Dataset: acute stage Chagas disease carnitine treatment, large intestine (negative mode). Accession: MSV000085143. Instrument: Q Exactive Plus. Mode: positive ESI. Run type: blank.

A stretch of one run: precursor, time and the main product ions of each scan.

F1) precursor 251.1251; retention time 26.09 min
- Main peaks (over 15%): 64.9778 / 251.1245
- Other peaks (up to 15%): 56.9003 / 59.0497 / 62.9824 / 93.0705 / 135.1166 / 144.0468 / 162.9408 / 182.8945 / 232.7775

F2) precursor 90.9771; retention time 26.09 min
- Main peaks (over 15%): 73.0846
- Other peaks (up to 15%): 65.0392 / 71.0689 / 73.0398

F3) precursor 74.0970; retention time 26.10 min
- Main peaks (over 15%): 56.0501 / 57.0341 / 74.0969
- Other peaks (up to 15%): 57.0454 / 57.0706 / 70.0656

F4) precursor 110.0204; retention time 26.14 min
- Main peaks (over 15%): 77.9992 / 87.0044
- Other peaks (up to 15%): 68.0499 / 68.9939 / 69.0452 / 72.9376 / 74.9981 / 82.0655 / 83.0606 / 90.9480 / 92.0499 / 93.0451 / 96.0097 / 98.0139 / 110.0202

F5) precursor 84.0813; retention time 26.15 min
- Main peaks (over 15%): 56.0502 / 84.0812
- Other peaks (up to 15%): 55.0549 / 57.0536 / 67.0548

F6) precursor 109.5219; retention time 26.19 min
- Main peaks (over 15%): 77.9992 / 87.0044
- Other peaks (up to 15%): 65.9927 / 67.0546 / 68.0500 / 69.0453 / 72.9376 / 74.9981 / 77.0016 / 82.0655 / 83.0609 / 86.0067 / 89.0088 / 90.9479 / 92.0496 / 93.0452 / 96.0094 / 98.0139

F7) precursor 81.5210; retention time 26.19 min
- Main peaks (over 15%): 53.0392 / 54.0345 / 56.9655 / 67.0420 / 79.0546

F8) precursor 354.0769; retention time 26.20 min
- Main peaks (over 15%): 62.9824 / 104.9925 / 132.9870 / 216.0240 / 244.0785 / 336.0656 / 354.0760
- Other peaks (up to 15%): 64.9780 / 72.0811 / 88.9975 / 104.0085 / 143.0310 / 144.0392 / 146.0184 / 172.0344 / 206.0390 / 226.0686 / 244.0530

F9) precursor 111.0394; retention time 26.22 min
- Main peaks (over 15%): 78.9994 / 88.0046 / 97.0098
- Other peaks (up to 15%): 57.9354 / 83.0608 / 98.9616 / 100.0147

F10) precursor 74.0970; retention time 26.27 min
- Main peaks (over 15%): 56.0502 / 57.0342 / 74.0969
- Other peaks (up to 15%): 57.0454 / 57.0706 / 70.0655

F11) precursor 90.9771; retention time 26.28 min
- Main peaks (over 15%): 73.0846
- Other peaks (up to 15%): 65.0390 / 66.0401 / 71.0689 / 90.9769

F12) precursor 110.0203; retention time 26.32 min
- Main peaks (over 15%): 77.9992 / 87.0044
- Other peaks (up to 15%): 68.0499 / 68.9938 / 69.0453 / 72.9375 / 74.9980 / 82.0656 / 83.0608 / 90.9481 / 92.0497 / 93.0450 / 96.0095 / 98.0141 / 110.0204

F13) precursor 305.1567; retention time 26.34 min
- Main peaks (over 15%): 305.1568
- Other peaks (up to 15%): 62.0635 / 64.9779 / 113.0597 / 114.0631 / 153.0214 / 164.9201 / 240.1119

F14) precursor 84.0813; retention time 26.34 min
- Main peaks (over 15%): 56.0501 / 84.0811
- Other peaks (up to 15%): 55.0549 / 57.0535 / 67.0548 / 82.0657

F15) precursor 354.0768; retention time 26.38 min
- Main peaks (over 15%): 104.9924 / 132.9871 / 244.0787 / 336.0656 / 354.0763
- Other peaks (up to 15%): 62.9824 / 64.9778 / 70.9439 / 72.0813 / 88.9978 / 104.0083 / 144.0393 / 146.0188 / 172.0345 / 198.0508 / 216.0242 / 226.0680 / 230.1383

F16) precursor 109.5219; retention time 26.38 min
- Main peaks (over 15%): 77.9992 / 87.0044
- Other peaks (up to 15%): 65.9928 / 68.0500 / 68.9937 / 69.0453 / 72.9377 / 74.9979 / 77.0015 / 82.0656 / 83.0608 / 86.0067 / 89.0084 / 90.9481 / 92.0498 / 93.0452 / 96.0098 / 98.0137

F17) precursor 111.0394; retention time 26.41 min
- Main peaks (over 15%): 88.0046 / 97.0098
- Other peaks (up to 15%): 57.9354 / 70.0656 / 78.9994 / 83.0608 / 98.9615 / 100.0139

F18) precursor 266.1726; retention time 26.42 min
- Main peaks (over 15%): 266.1724
- Other peaks (up to 15%): 56.9822 / 64.9781 / 81.0705 / 109.1014 / 125.8570 / 135.9293

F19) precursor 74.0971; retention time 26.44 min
- Main peaks (over 15%): 56.0502 / 57.0342 / 74.0969
- Other peaks (up to 15%): 57.0454 / 57.0705 / 70.0656

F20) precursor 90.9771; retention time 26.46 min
- Main peaks (over 15%): 73.0846
- Other peaks (up to 15%): 64.9539 / 65.0392 / 66.9780 / 71.0691 / 72.0812 / 80.8972

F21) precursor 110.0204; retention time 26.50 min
- Main peaks (over 15%): 77.9992 / 87.0044
- Other peaks (up to 15%): 68.0500 / 68.9940 / 69.0452 / 72.9375 / 74.9979 / 82.0654 / 90.9481 / 92.0498 / 93.0451 / 96.0096 / 98.0138 / 110.0201

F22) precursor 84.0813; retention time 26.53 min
- Main peaks (over 15%): 56.0501 / 84.0811
- Other peaks (up to 15%): 55.0549 / 57.0536 / 67.0547 / 82.0654

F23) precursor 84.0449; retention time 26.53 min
- Main peaks (over 15%): 56.0502 / 84.0448
- Other peaks (up to 15%): 55.0550 / 57.0535 / 57.0705 / 67.0548 / 82.0655

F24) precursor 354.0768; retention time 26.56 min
- Main peaks (over 15%): 104.9925 / 132.9871 / 244.0785 / 336.0655 / 354.0762
- Other peaks (up to 15%): 62.9823 / 64.9779 / 88.9977 / 104.0085 / 124.0371 / 143.0314 / 144.0394 / 146.0186 / 172.0344 / 206.0388 / 216.0238 / 226.0685 / 231.1428

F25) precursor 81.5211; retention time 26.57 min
- Main peaks (over 15%): 53.0394 / 54.0345 / 79.0545
- Other peaks (up to 15%): 56.9653

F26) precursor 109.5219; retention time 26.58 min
- Main peaks (over 15%): 77.9992 / 87.0044
- Other peaks (up to 15%): 65.9928 / 68.0499 / 68.9938 / 69.0453 / 72.9376 / 74.9980 / 77.0014 / 82.0656 / 83.0607 / 86.0068 / 89.0084 / 90.9479 / 92.0497 / 93.0449 / 96.0096 / 98.0138

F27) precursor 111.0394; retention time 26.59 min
- Main peaks (over 15%): 88.0046 / 97.0098
- Other peaks (up to 15%): 57.9354 / 78.9994 / 83.0608 / 87.0043 / 98.9613 / 100.0142

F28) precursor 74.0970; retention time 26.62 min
- Main peaks (over 15%): 56.0501 / 57.0342 / 74.0969
- Other peaks (up to 15%): 57.0454 / 57.0705 / 70.0655

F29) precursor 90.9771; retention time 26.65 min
- Main peaks (over 15%): 73.0845
- Other peaks (up to 15%): 65.0390 / 71.0691 / 90.9768

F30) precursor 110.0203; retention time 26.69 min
- Main peaks (over 15%): 77.9992 / 87.0044
- Other peaks (up to 15%): 65.9928 / 68.0500 / 68.9941 / 69.0453 / 72.9376 / 74.9981 / 82.0656 / 83.0606 / 89.0088 / 90.9480 / 92.0498 / 93.0453 / 96.0096 / 98.0139 / 110.0199

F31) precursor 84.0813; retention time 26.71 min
- Main peaks (over 15%): 56.0501 / 84.0811
- Other peaks (up to 15%): 55.0549 / 57.0534 / 67.0548

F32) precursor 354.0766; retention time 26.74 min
- Main peaks (over 15%): 62.9823 / 104.9925 / 132.9871 / 244.0786 / 336.0657 / 354.0763
- Other peaks (up to 15%): 64.9780 / 72.0813 / 88.9979 / 104.0085 / 128.8917 / 144.0393 / 146.0185 / 172.0343 / 188.0290 / 206.0394 / 216.0236 / 226.0681

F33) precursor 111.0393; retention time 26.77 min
- Main peaks (over 15%): 78.9993 / 88.0045 / 97.0097
- Other peaks (up to 15%): 57.9354 / 69.9941 / 83.0607 / 98.9614 / 100.0137

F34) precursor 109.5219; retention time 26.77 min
- Main peaks (over 15%): 77.9992 / 87.0043
- Other peaks (up to 15%): 65.9928 / 67.0547 / 68.0500 / 68.9937 / 69.0452 / 72.9377 / 74.9981 / 82.0655 / 83.0607 / 86.0066 / 89.0085 / 90.9482 / 92.0496 / 93.0451 / 96.0096 / 98.0137

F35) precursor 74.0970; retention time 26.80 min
- Main peaks (over 15%): 56.0502 / 57.0342 / 74.0969
- Other peaks (up to 15%): 57.0454 / 57.0706 / 70.0656

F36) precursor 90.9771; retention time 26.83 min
- Main peaks (over 15%): 65.0391 / 73.0846
- Other peaks (up to 15%): 71.0689

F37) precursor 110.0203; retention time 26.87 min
- Main peaks (over 15%): 77.9992 / 87.0044
- Other peaks (up to 15%): 68.0500 / 68.9938 / 69.0453 / 72.9376 / 83.0606 / 89.0085 / 90.9480 / 92.0501 / 93.0449 / 96.0094 / 98.0139 / 110.0202

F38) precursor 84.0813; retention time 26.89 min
- Main peaks (over 15%): 56.0502 / 84.0811
- Other peaks (up to 15%): 55.0549 / 57.0535 / 67.0549 / 69.0579

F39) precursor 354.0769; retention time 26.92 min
- Main peaks (over 15%): 62.9824 / 104.9924 / 132.9871 / 216.0236 / 244.0786 / 336.0654 / 354.0761
- Other peaks (up to 15%): 64.9779 / 72.0811 / 104.0085 / 144.0397 / 146.0085 / 146.0184 / 172.0345 / 188.0291 / 206.0388 / 225.2417 / 226.0684

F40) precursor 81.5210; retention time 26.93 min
- Main peaks (over 15%): 53.0392 / 54.0345 / 67.0420 / 79.0547
- Other peaks (up to 15%): 55.0550 / 60.0707

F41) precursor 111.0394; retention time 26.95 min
- Main peaks (over 15%): 78.9994 / 88.0046 / 97.0098
- Other peaks (up to 15%): 57.9354 / 69.9942 / 83.0607 / 98.9617 / 100.0139

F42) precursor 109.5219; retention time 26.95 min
- Main peaks (over 15%): 77.9992 / 87.0044
- Other peaks (up to 15%): 65.9928 / 68.0499 / 68.9940 / 69.0452 / 72.9376 / 74.9981 / 77.0016 / 82.0655 / 83.0607 / 86.0067 / 89.0087 / 90.9483 / 92.0498 / 93.0451 / 96.0095 / 98.0138

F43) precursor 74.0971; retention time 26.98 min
- Main peaks (over 15%): 56.0502 / 57.0342 / 74.0969
- Other peaks (up to 15%): 57.0454 / 57.0705 / 70.0657

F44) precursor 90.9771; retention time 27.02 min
- Main peaks (over 15%): 65.0391 / 73.0846

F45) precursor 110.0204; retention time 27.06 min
- Main peaks (over 15%): 77.9992 / 87.0044
- Other peaks (up to 15%): 68.0500 / 68.9939 / 69.0453 / 72.9376 / 74.9980 / 82.0656 / 83.0608 / 89.0088 / 90.0081 / 90.9481 / 92.0496 / 93.0452 / 96.0096 / 98.0139 / 110.0201

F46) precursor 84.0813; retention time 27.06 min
- Main peaks (over 15%): 56.0502 / 84.0812
- Other peaks (up to 15%): 55.0550 / 57.0535 / 67.0547

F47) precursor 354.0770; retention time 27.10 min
- Main peaks (over 15%): 62.9823 / 104.9925 / 132.9871 / 244.0786 / 336.0656 / 354.0762
- Other peaks (up to 15%): 64.9781 / 72.0810 / 77.0598 / 104.0086 / 144.0395 / 146.0186 / 172.0344 / 174.0126 / 206.0401 / 216.0239 / 226.0680 / 311.8371

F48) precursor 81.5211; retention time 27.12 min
- Main peaks (over 15%): 54.0345 / 67.0419 / 79.0547
- Other peaks (up to 15%): 53.0393 / 54.8959 / 56.9654 / 73.0353

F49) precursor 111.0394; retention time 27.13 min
- Main peaks (over 15%): 78.9994 / 88.0046 / 97.0098
- Other peaks (up to 15%): 57.9354 / 83.0608 / 98.9618 / 100.0139

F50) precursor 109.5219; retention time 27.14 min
- Main peaks (over 15%): 77.9992 / 87.0044
- Other peaks (up to 15%): 65.9928 / 68.0500 / 68.9940 / 69.0453 / 72.9376 / 74.9982 / 82.0655 / 83.0608 / 86.0068 / 89.0089 / 90.9479 / 92.0497 / 93.0450 / 96.0097 / 98.0136

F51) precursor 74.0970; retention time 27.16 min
- Main peaks (over 15%): 56.0502 / 57.0342 / 74.0969
- Other peaks (up to 15%): 57.0454 / 57.0705 / 70.0657

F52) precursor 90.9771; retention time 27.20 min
- Main peaks (over 15%): 65.0392 / 73.0846
- Other peaks (up to 15%): 71.0687 / 79.9637

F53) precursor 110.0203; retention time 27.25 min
- Main peaks (over 15%): 77.9992 / 87.0044
- Other peaks (up to 15%): 65.9928 / 68.0500 / 68.9937 / 69.0453 / 72.9376 / 74.9980 / 82.0655 / 83.0606 / 90.9480 / 92.0497 / 93.0451 / 96.0096 / 98.0136 / 99.0139 / 110.0202

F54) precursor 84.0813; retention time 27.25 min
- Main peaks (over 15%): 56.0501 / 84.0811
- Other peaks (up to 15%): 55.0548 / 57.0534 / 67.0548 / 69.0578 / 82.0654

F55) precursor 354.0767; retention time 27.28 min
- Main peaks (over 15%): 104.9924 / 132.9870 / 244.0784 / 336.0653 / 354.0763
- Other peaks (up to 15%): 62.9823 / 64.9780 / 72.0814 / 88.9977 / 104.0083 / 144.0394 / 146.0187 / 171.1643 / 172.0345 / 188.0290 / 206.0403 / 216.0237 / 226.0672

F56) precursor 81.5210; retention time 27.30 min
- Main peaks (over 15%): 53.0392 / 54.0345 / 67.0422 / 79.0546
- Other peaks (up to 15%): 56.9654

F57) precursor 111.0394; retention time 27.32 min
- Main peaks (over 15%): 88.0046 / 97.0098
- Other peaks (up to 15%): 57.9355 / 78.9993 / 83.0608 / 100.0139

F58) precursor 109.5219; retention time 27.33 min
- Main peaks (over 15%): 77.9992 / 87.0044
- Other peaks (up to 15%): 65.9928 / 67.0547 / 68.0500 / 68.9938 / 69.0452 / 72.9375 / 74.9980 / 77.0015 / 82.0656 / 83.0607 / 86.0067 / 89.0085 / 90.9479 / 93.0451 / 96.0095 / 98.0139

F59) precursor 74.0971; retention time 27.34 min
- Main peaks (over 15%): 56.0502 / 57.0342 / 74.0969
- Other peaks (up to 15%): 57.0454 / 57.0706 / 70.0657

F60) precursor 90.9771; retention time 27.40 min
- Main peaks (over 15%): 73.0846
- Other peaks (up to 15%): 55.9932 / 57.0537 / 65.0390 / 71.0688

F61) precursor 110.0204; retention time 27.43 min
- Main peaks (over 15%): 77.9992 / 87.0044
- Other peaks (up to 15%): 68.0501 / 68.9939 / 69.0453 / 72.9375 / 74.9981 / 82.0655 / 90.9480 / 92.0498 / 93.0450 / 96.0098 / 98.0137 / 110.0201

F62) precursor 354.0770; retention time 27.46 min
- Main peaks (over 15%): 104.9925 / 132.9870 / 244.0783 / 336.0656 / 354.0762
- Other peaks (up to 15%): 62.9823 / 64.9778 / 72.0811 / 88.9978 / 104.0086 / 144.0392 / 146.0183 / 172.0341 / 198.0498 / 206.0401 / 216.0241 / 226.0685 / 244.0564

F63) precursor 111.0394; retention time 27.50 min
- Main peaks (over 15%): 88.0046 / 97.0098
- Other peaks (up to 15%): 57.9354 / 78.9993 / 83.0608 / 98.9613

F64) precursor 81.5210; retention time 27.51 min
- Main peaks (over 15%): 53.0392 / 54.0345 / 67.0423 / 79.0547
- Other peaks (up to 15%): 72.9095 / 75.0909 / 79.9471

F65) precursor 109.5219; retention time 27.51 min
- Main peaks (over 15%): 77.9992 / 87.0044
- Other peaks (up to 15%): 65.9928 / 68.0500 / 68.9940 / 69.0453 / 72.9376 / 74.9981 / 77.0014 / 82.0656 / 83.0606 / 86.0067 / 89.0086 / 90.9480 / 92.0497 / 93.0449 / 96.0095 / 98.0138

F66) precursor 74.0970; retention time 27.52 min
- Main peaks (over 15%): 56.0502 / 57.0342 / 74.0969
- Other peaks (up to 15%): 57.0454 / 57.0706 / 70.0657

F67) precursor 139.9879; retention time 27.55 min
- Main peaks (over 15%): 57.9355 / 98.9616 / 116.9720 / 139.9877
- Other peaks (up to 15%): 70.0656 / 71.0608 / 81.0451 / 94.0653 / 95.0606 / 98.0604 / 98.0716 / 99.0553 / 112.0756 / 122.0717 / 126.9674

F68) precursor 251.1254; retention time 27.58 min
- Main peaks (over 15%): 251.1239
- Other peaks (up to 15%): 59.0498 / 64.9780 / 71.9912 / 73.0371 / 81.0703 / 89.0602 / 95.0856 / 121.1015 / 162.9406

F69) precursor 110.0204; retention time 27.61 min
- Main peaks (over 15%): 77.9992 / 87.0044
- Other peaks (up to 15%): 68.0499 / 69.0453 / 72.9375 / 74.9979 / 82.0654 / 83.0608 / 89.0087 / 90.9480 / 92.0498 / 93.0450 / 96.0097 / 99.0137 / 110.0203

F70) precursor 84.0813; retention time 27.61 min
- Main peaks (over 15%): 56.0501 / 84.0811
- Other peaks (up to 15%): 55.0549 / 57.0535 / 67.0547 / 82.0656

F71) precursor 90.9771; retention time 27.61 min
- Main peaks (over 15%): 65.0391 / 73.0846
- Other peaks (up to 15%): 64.9156

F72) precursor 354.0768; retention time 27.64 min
- Main peaks (over 15%): 104.9925 / 132.9871 / 244.0786 / 336.0651 / 354.0763
- Other peaks (up to 15%): 62.9824 / 64.9779 / 88.9977 / 104.0085 / 124.0371 / 144.0397 / 146.0185 / 172.0342 / 188.0295 / 198.0494 / 206.0397 / 216.0239 / 226.0674

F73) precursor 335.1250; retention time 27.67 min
- Main peaks (over 15%): 62.9823 / 335.1231
- Other peaks (up to 15%): 64.9780 / 68.9226 / 70.9442

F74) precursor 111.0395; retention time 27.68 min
- Main peaks (over 15%): 88.0046 / 97.0098
- Other peaks (up to 15%): 57.9354 / 78.9994 / 83.0608 / 98.9617 / 100.0144
